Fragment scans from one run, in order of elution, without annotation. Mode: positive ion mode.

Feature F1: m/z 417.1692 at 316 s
strong (>30%): 119.0836 135.0787 163.0718
medium (5-30%): 100.0729 105.0326 111.0380 120.0875 123.0754 127.0753 147.0755 164.0833 171.0262 171.1432 177.0892 180.1032 180.1539 183.1335 201.1435 225.0844 239.1202 257.0751 260.1508 273.1752 278.0999 282.1455 291.1501 295.1468 318.1481 362.2691 378.1433 381.2347 387.2559 392.6896 399.2317 415.2009 415.2442

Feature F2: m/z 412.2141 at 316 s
strong (>30%): 105.0324 177.0889
medium (5-30%): 91.0554 95.0442 101.0570 111.0443 119.0842 135.0783 139.0740 147.0659 161.1348 178.0931 187.0283 201.1113 223.1616 273.1690 274.1758 289.2095 295.1861 297.2198 301.2160 307.1523 316.1441 317.8574 335.1936 349.0975 357.0696 361.2330 365.0785 365.2837 368.2765 371.1742 373.1955 377.2063 379.2359 395.1955

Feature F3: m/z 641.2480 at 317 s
strong (>30%): 105.0698 115.0499 119.0825 123.0821 131.0891 158.1006 167.1022 199.1460 227.1353 260.1776 262.1461 271.0861 282.1562 292.1891 302.3005 308.2963 333.2128 337.1061 339.1290 365.1333 366.1735 369.1431 401.1979 419.1512 446.7821 451.1829 453.2560 473.2599 476.1622 482.7619 489.2838 489.7809 559.2724 589.3290 638.3567 639.3334

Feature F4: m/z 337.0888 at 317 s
strong (>30%): 335.2175
medium (5-30%): 105.0314 107.0685 121.1006 130.9981 133.0632 139.0295 154.0497 161.0415 161.0945 167.0765 177.0850 196.1057 220.9841 227.0723 243.1476 259.1418 265.1709 275.1603 279.1287 291.1942 292.2197 294.2386 295.1719 297.1891 300.1921 315.1078 317.1701

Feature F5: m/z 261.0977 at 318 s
strong (>30%): 107.0809 108.0851 113.0562 119.0137 137.0906 141.0954 146.0886 151.1443 155.1026 172.0522 179.1786 185.1557 189.1565 196.0974 202.0384 207.1391 209.1521 225.1788 227.1599 231.1167 233.2342 234.2281 241.1799 243.1895 259.0874 259.1610 259.2098

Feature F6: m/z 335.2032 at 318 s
strong (>30%): 149.0561 150.0597 333.2060
medium (5-30%): 100.0728 105.0335 106.0372 107.0397 122.0519 143.0693 149.0228 151.0598 163.0763 170.1044 179.1014 183.1012 186.1158 239.1432 248.0829 249.1393 257.9908 259.1224 268.2651 272.0689 282.0960 290.0417 290.1683 299.0529 307.1348 316.1723 319.2206 333.2344

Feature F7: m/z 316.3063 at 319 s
strong (>30%): 105.0321 149.0581 177.0894
medium (5-30%): 89.0781 106.0396 106.0827 133.1022 150.0606 173.0471 178.0954 218.1030 255.2298 278.2159 314.3179
weak (<5%): 109.0961 137.1232 147.0297 155.1030 157.0150 173.1125 190.0804 196.1502 198.0146 214.0699 214.1980 216.1256 221.1880 244.0785 253.7896 265.2227 276.2133 279.1253 296.2985 297.3021 314.2345 314.2726

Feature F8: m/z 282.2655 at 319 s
strong (>30%): 105.0354 108.9612 117.0008 140.1758 141.0929 149.0641 151.1443 153.1281 159.1146 181.1200 181.1533 184.1061 206.1510 209.1189 212.1978 221.2205 223.0963 227.0992 231.1680 239.0634 243.1073 243.2249 245.1513 245.1948 246.1359 252.2670 253.2673 264.2674 265.2615 268.2261 280.2361

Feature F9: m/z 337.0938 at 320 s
strong (>30%): 335.2176
medium (5-30%): 114.0880 133.0999 135.0035 150.0610 151.0661 167.8766 168.1420 179.0030 189.0485 191.1784 203.0768 220.0776 222.0700 237.1858 241.2077 245.0660 247.1163 257.2424 275.1602 277.1803 283.0987 293.1720 303.1982 303.3037 305.1729 305.6871 308.2089 317.2161 319.1998 321.2420 335.1754

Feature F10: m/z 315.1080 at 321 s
strong (>30%): 105.0326 149.0583
medium (5-30%): 106.0344 150.0622 177.0883

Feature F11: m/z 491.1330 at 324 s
strong (>30%): 334.0945
medium (5-30%): 105.0321 149.0581 249.0410 267.0512 335.0969 475.1060
weak (<5%): 150.0609 160.9898 345.0606 476.1089

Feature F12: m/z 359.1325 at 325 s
strong (>30%): 105.0321 149.0582 163.0735
medium (5-30%): 106.0341 150.0601 164.0771
weak (<5%): 305.2457 343.2344

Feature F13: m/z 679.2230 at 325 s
strong (>30%): 337.1035 365.1334
medium (5-30%): 338.1057 366.1375 367.1395
weak (<5%): 105.0318 137.1324 149.0557 227.1261 367.2091 471.3431 659.4143 677.3957

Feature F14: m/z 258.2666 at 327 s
strong (>30%): 97.0951 99.0778 105.0319 109.9763 111.0778 113.0583 125.0949 130.1234 161.1323 163.0730 163.8007 164.0763 171.0998 175.1615 184.1142 187.1126 189.1633 197.1816 203.1748 203.9759 207.1398 211.9141 240.2655 243.2126
medium (5-30%): 123.0423 126.1023 127.0305 151.1103 189.1069 241.1829 241.2674 245.1046

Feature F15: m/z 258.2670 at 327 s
strong (>30%): 105.0322 109.0983 117.0904 125.0929 135.1168 153.0913 163.0740 164.0745 171.0991 189.1109 197.1931 217.0943 225.1820 240.2658
medium (5-30%): 97.0629 97.0982 99.0765 103.0784 107.0840 118.0915 121.1028 143.1065 147.1175 149.1311 153.0716 170.1071 181.0544 181.1575 184.1196 201.1577 203.1760 226.9975 240.1258 241.2713 250.0693 256.2651

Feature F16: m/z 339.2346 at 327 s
strong (>30%): 337.1028
weak (<5%): 105.0343 163.0756

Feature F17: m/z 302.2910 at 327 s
strong (>30%): 284.2932 285.2946
medium (5-30%): 101.9973 105.0334 107.0809 113.0598 141.1143 148.1166 155.1151 155.1423 177.0862 180.1513 183.1659 230.2018 236.0941 240.2650 241.2802 254.2862 259.1386 261.1272 266.2847 268.1595 269.2065
weak (<5%): 109.0956 124.9729 142.1293 159.1047 163.0798 178.0918 192.0950 192.1832 211.1046 229.1894 247.1664 253.2674 255.2637

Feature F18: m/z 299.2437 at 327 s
strong (>30%): 177.0886 253.2515 284.2927
medium (5-30%): 93.0689 97.1001 105.0315 111.1164 121.1028 135.1168 138.1355 155.1430 161.0869 163.1475 164.9861 165.1280 193.1518 207.0656 219.0967 223.1083 231.0623 235.2440 239.1250 239.2326 243.0454 245.2230 248.0862 254.2861 257.1199 257.2418 258.2603 275.2575 279.1520 279.1919 280.0596 281.1853 281.2480

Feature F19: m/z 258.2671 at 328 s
strong (>30%): 105.0335 125.0964 163.0739 171.0971 189.1166 225.1472 225.1834 240.2662
medium (5-30%): 85.0546 117.0899 117.9987 133.0862 142.9648 143.1075 147.1224 153.0876 160.0390 161.0936 164.0759 165.0781 167.1382 168.0596 175.0748 197.0786 207.1377 215.1973 217.0826 218.1208 219.1026 220.0836 221.1497 224.0715 241.2510 247.1264 251.1047 256.2587

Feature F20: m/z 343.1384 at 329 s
strong (>30%): 105.0317 163.0742
medium (5-30%): 106.0360 164.0802 282.2762
weak (<5%): 283.2851 305.2077 309.2067

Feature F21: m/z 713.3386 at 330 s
strong (>30%): 123.0402 135.0821 151.0735 157.0898 173.0969 177.0877 189.1060 205.0763 214.1253 226.8657 227.0548 229.0570 269.0572 273.0866 277.8846 283.0788 293.2164 295.1977 298.1393 323.2287 338.1047 341.0209 366.1431 369.2176 377.2238 387.2414 413.2336 434.7115 442.2397 445.2538 483.3300 486.3199 539.3300 614.3242 694.4292 695.3621

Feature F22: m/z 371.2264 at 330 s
strong (>30%): 105.0314 125.0959 127.1112 143.1050 171.0989 189.1077 227.1267
medium (5-30%): 98.1018 107.0824 109.1024 115.0734 141.0907 147.0683 147.1214 149.0568 163.0719 165.0883 171.0627 177.1221 179.1494 183.0986 190.1052 210.0746 213.0445 230.0842 246.1404 247.9454 257.1167 291.1967 306.1393 319.1086 334.0990 346.2210 352.3705 355.2275 364.1600

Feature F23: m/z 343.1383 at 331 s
strong (>30%): 105.0321 163.0739
medium (5-30%): 106.0351 164.0771 327.2553
weak (<5%): 96.9376 97.9640 107.0398 123.0424 128.9672 139.9806 139.9970 147.1190 149.0646 151.0759 160.0163 163.0002 173.0943 181.0865 182.0912 185.1300 193.1546 205.1304 205.1960 225.2219 241.0812 257.1263 258.1059 269.1094 272.2298 282.2766 303.1412 327.0703 341.1348

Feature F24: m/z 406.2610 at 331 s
strong (>30%): 371.2414 372.2433
medium (5-30%): 125.0946 127.1118 201.1475 202.1496 227.1275 245.1389 246.1404 365.1310 373.2443
weak (<5%): 97.1040 135.0798 165.0908 171.0956 189.1061 221.0728 228.1246 229.1334 230.1325 232.1274 237.1141 261.1075 297.2680 305.0793 321.1661 367.1329 371.1437

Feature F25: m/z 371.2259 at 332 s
strong (>30%): 109.1087 116.0737 125.0925 127.1100 128.1107 141.0695 147.0612 161.1400 163.1110 171.1008 177.0957 178.1981 189.1092 213.1084 223.0995 227.1278 229.1353 234.1218 240.1623 263.2386 268.2630 274.1687 275.1704 275.2083 322.2039 337.2974 345.1898 355.0703 369.2585 369.2962
medium (5-30%): 151.1066 163.0739 195.1215 228.1283 347.1318 352.1915

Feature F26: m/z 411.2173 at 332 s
strong (>30%): 91.0574 110.9732 135.0799 135.1099 143.1099 159.0822 176.0337 177.0931 184.0739 189.0186 189.0815 189.1608 193.1271 205.0850 229.0468 232.0820 233.0796 234.0671 251.1229 253.9134 258.0901 263.1999 276.1310 277.1759 286.1748 311.1025 313.2312 326.1701 337.1258 355.1902 377.2627 379.2888 391.2965 396.2991 408.2536 409.1779

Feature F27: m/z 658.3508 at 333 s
strong (>30%): 227.1268 397.2195 415.2343 453.2478 623.3386 641.3585
medium (5-30%): 95.0423 105.0681 107.0816 109.0671 111.0830 117.0671 125.0930 129.0507 135.1163 147.1237 169.1102 190.1408 211.1450 228.1335 281.1740 299.1596 343.1455 351.2441 360.1757 365.1345 398.2230 410.1354 416.2324 454.2558 620.2302 624.3438 625.3491 639.4180 642.3636 655.2918

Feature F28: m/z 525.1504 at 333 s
strong (>30%): 121.0962 125.9996 139.1092 143.1036 149.0544 156.0747 163.0738 186.0752 189.1141 190.1133 215.1447 227.1211 233.0763 235.1906 240.0419 295.1908 303.1203 303.1773 309.1975 313.0621 317.2409 325.0971 348.1324 348.2177 357.1997 365.1394 373.2838 381.2231 425.0083 461.2655 473.2901 489.3633 492.3730 522.3089 523.3101 523.3438

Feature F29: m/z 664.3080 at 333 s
strong (>30%): 337.1009 365.1336 366.1381
medium (5-30%): 121.0634 123.1217 135.1121 180.0392 183.0932 197.1344 204.1577 207.0970 213.1140 221.1111 223.1319 227.1322 239.1156 249.1038 263.1997 282.1562 285.2974 301.1850 313.2133 329.2074 335.1863 349.2037 350.2065 355.2386 356.2225 408.3376 413.7307 456.2534 464.2122 480.1879 582.3418 622.3874 636.8995

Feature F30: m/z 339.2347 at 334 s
strong (>30%): 337.1023
medium (5-30%): 111.0798 159.0117 163.0755 164.1137 263.0822 337.2322
weak (<5%): 105.0307 107.0849 108.0871 121.0939 153.0149 179.1120 193.1157 195.1434 219.1376 221.1583 223.1407 237.1734 238.0867 245.0360 247.0756 258.0737 269.1319 300.1763 323.1205

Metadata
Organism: Homo sapiens
Acquired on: maXis
Study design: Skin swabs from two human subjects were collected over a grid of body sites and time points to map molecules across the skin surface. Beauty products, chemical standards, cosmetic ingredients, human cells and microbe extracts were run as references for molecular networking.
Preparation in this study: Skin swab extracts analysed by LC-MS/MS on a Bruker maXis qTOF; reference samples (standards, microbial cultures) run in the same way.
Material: skin swab
Project: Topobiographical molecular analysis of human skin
